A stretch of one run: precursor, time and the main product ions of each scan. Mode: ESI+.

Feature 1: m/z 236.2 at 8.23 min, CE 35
m/z 86.3;100 | 87.3;49 | 218.2;1

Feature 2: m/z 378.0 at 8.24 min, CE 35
m/z 310.0;100 | 309.3;8 | 308.1;1

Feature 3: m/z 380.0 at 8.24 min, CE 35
m/z 311.9;100 | 310.0;1

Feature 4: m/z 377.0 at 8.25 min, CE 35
m/z 309.0;100 | 308.0;33

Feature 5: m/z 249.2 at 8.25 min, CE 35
m/z 173.1;100 | 115.1;31 | 117.2;12 | 231.1;9 | 175.2;6 | 101.1;5 | 172.0;4 | 230.4;3 | 190.9;2 | 113.8;2 | 174.4;2 | 159.1;2 | 133.3;2 | 86.3;1

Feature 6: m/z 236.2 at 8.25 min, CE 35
m/z 86.3;100 | 87.3;49 | 218.2;2

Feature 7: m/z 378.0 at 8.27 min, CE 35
m/z 309.9;100 | 308.0;1

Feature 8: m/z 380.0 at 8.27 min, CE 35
m/z 312.0;100 | 311.1;19 | 310.0;3

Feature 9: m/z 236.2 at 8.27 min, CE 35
m/z 86.3;100 | 87.3;53

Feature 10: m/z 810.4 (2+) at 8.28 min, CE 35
m/z 736.3;100 | 680.0;75 | 737.0;60 | 788.0;27 | 1164.5;26 | 722.6;25 | 1165.5;14 | 666.4;13 | 665.8;11 | 1065.4;11 | 1221.5;10 | 793.6;8 | 792.9;7 | 994.4;7 | 680.9;6 | 1222.5;5 | 1066.5;5 | 727.6;5 | 308.2;5 | 802.1;4 | 801.4;3 | 456.2;3 | 788.9;3 | 1166.7;3 | 538.0;2 | 671.1;2 | 995.2;2 | 657.4;2

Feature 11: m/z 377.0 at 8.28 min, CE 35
m/z 308.9;100 | 307.9;31

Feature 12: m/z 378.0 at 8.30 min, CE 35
m/z 309.9;100

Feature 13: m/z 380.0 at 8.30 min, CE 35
m/z 312.0;100 | 311.1;19 | 310.0;3

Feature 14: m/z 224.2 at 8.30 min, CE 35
m/z 207.1;100 | 206.3;8 | 183.1;3 | 178.1;3 | 182.3;2 | 196.1;1 | 176.3;1 | 201.1;1 | 164.1;1

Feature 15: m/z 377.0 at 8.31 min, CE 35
m/z 308.9;100 | 308.0;39

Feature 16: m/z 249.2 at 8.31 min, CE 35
m/z 173.1;100 | 115.1;26 | 231.1;24 | 117.2;12 | 175.2;5 | 86.5;4 | 101.3;4 | 174.6;4 | 203.1;3 | 221.2;2 | 207.2;2 | 232.2;1 | 191.1;1 | 100.6;1 | 113.8;1 | 151.3;1 | 234.4;1 | 201.2;1

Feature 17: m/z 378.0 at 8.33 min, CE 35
m/z 309.9;100 | 308.0;1

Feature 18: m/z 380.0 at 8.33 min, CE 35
m/z 311.9;100 | 310.1;2

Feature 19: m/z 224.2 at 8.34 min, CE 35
m/z 207.3;100 | 206.6;38 | 178.3;3 | 201.3;3 | 183.1;3 | 196.0;3 | 87.3;3 | 176.3;2 | 164.2;2 | 182.1;2 | 208.3;2 | 189.1;1

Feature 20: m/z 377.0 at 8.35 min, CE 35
m/z 309.0;100 | 308.0;33

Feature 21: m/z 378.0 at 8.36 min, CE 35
m/z 309.9;100 | 308.0;1

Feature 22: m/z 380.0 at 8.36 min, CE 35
m/z 311.9;100 | 310.2;1

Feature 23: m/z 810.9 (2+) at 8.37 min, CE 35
m/z 736.6;100 | 679.8;31 | 680.4;25 | 1164.5;16 | 788.0;15 | 722.6;13 | 665.8;9 | 793.1;8 | 1065.5;8 | 1165.5;7 | 666.5;7 | 1221.5;7 | 727.9;7 | 994.4;5 | 1222.5;4 | 801.7;3 | 1066.5;3 | 794.0;2 | 308.2;2 | 456.3;2 | 723.5;2 | 1136.5;2 | 421.3;2 | 538.1;1 | 555.3;1 | 1166.5;1 | 1223.5;1 | 714.1;1

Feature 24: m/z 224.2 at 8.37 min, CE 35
m/z 207.1;100 | 183.1;3 | 178.1;2 | 196.0;2 | 87.3;1 | 182.3;1 | 164.1;1 | 176.2;1

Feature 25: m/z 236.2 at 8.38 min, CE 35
m/z 86.3;100 | 87.3;49 | 219.1;1 | 218.2;1

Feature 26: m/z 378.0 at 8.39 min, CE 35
m/z 309.9;100 | 308.0;1

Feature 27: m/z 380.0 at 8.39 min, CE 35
m/z 311.9;100 | 311.2;18 | 310.0;4

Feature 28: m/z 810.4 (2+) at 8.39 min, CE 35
m/z 736.5;100 | 680.0;53 | 1164.5;20 | 788.0;18 | 722.5;13 | 1165.6;10 | 1065.4;8 | 666.5;7 | 665.8;7 | 793.2;7 | 737.5;6 | 1221.5;5 | 1222.5;5 | 1066.5;4 | 727.5;4 | 680.9;4 | 994.4;3 | 794.0;3 | 788.9;3 | 671.3;3 | 456.1;2 | 723.5;2 | 308.2;2 | 780.2;2 | 801.4;2 | 728.3;2 | 995.3;1 | 1223.7;1

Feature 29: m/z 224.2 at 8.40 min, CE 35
m/z 207.1;100 | 183.1;4 | 178.1;3 | 196.1;2 | 164.3;2 | 87.3;1 | 182.4;1 | 176.1;1 | 208.1;1

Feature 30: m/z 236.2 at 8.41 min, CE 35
m/z 86.3;100 | 87.3;60 | 218.2;1

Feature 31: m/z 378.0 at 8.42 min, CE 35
m/z 309.9;100 | 308.0;1

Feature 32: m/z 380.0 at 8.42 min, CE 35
m/z 312.0;100 | 311.2;20 | 310.1;6

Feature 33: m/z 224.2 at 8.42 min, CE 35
m/z 207.1;100 | 183.1;4 | 178.2;3 | 176.1;2 | 87.3;2 | 196.1;2 | 201.1;1 | 182.1;1 | 164.2;1

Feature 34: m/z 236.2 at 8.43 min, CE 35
m/z 86.3;100 | 87.3;58 | 218.3;1

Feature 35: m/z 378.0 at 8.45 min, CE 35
m/z 309.9;100

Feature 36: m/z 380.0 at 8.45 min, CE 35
m/z 311.8;100 | 310.1;3

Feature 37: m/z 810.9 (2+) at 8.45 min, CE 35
m/z 736.6;100 | 680.0;47 | 1164.4;16 | 722.6;15 | 665.9;15 | 788.5;11 | 1165.5;10 | 787.8;9 | 793.2;9 | 1065.4;7 | 1221.6;6 | 737.4;5 | 1066.5;5 | 728.0;4 | 994.5;4 | 1222.6;4 | 680.9;3 | 801.8;3 | 1166.5;3 | 308.2;3 | 456.2;3 | 794.2;3 | 538.3;2 | 666.7;2 | 609.2;2 | 670.9;1 | 439.3;1 | 555.3;1

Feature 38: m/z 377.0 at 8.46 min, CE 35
m/z 308.9;100 | 308.0;37

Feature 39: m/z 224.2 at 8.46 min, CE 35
m/z 207.1;100 | 87.3;2 | 183.1;2 | 178.2;2 | 176.3;2 | 201.1;1 | 196.1;1 | 182.3;1 | 208.0;1

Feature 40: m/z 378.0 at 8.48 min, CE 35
m/z 309.9;100 | 308.2;1

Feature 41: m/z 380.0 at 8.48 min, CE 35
m/z 312.0;100 | 311.2;17 | 310.1;4

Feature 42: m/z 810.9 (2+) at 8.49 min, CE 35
m/z 736.3;100 | 680.0;93 | 736.9;74 | 1164.5;30 | 722.6;24 | 788.5;20 | 787.8;20 | 1165.5;17 | 665.8;17 | 1065.5;14 | 1221.6;13 | 666.5;12 | 994.5;9 | 1222.5;9 | 801.6;7 | 727.6;7 | 793.2;7 | 1066.6;6 | 681.0;6 | 308.1;5 | 456.1;4 | 671.3;4 | 792.6;4 | 995.5;4 | 780.2;3 | 538.3;3 | 713.9;3 | 555.2;3

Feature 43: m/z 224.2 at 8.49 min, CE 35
m/z 207.1;100 | 183.1;4 | 87.4;3 | 176.1;3 | 178.2;3 | 196.2;2 | 164.3;1 | 193.1;1

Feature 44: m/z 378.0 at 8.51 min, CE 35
m/z 310.0;100 | 309.3;12 | 308.2;1

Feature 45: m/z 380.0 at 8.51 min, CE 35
m/z 312.0;100 | 311.2;18 | 310.1;5

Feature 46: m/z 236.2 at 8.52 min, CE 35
m/z 86.3;100 | 87.3;47 | 218.1;2 | 173.0;1

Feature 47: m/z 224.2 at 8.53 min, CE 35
m/z 207.2;100 | 206.3;12 | 183.1;5 | 178.2;4 | 176.1;3 | 87.3;2 | 164.3;2 | 196.3;1 | 182.3;1 | 189.1;1 | 201.1;1

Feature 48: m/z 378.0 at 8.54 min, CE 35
m/z 309.9;100 | 308.0;2

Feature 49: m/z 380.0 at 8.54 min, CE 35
m/z 311.9;100 | 309.9;2

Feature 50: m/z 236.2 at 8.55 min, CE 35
m/z 86.3;100 | 87.3;48 | 218.1;2 | 172.9;2

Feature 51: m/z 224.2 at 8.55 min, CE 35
m/z 207.1;100 | 183.1;3 | 178.2;3 | 176.2;2 | 182.3;1 | 87.4;1

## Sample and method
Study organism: Arabidopsis thaliana
MS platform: LTQ-FT (Thermo Fisher Scientific)
Run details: tissue: leaf; genotype: wild-type; organism: Arabidopsis thaliana
Project: Arabidopsis thaliana leaf metabolite analysis for a software test
Accession: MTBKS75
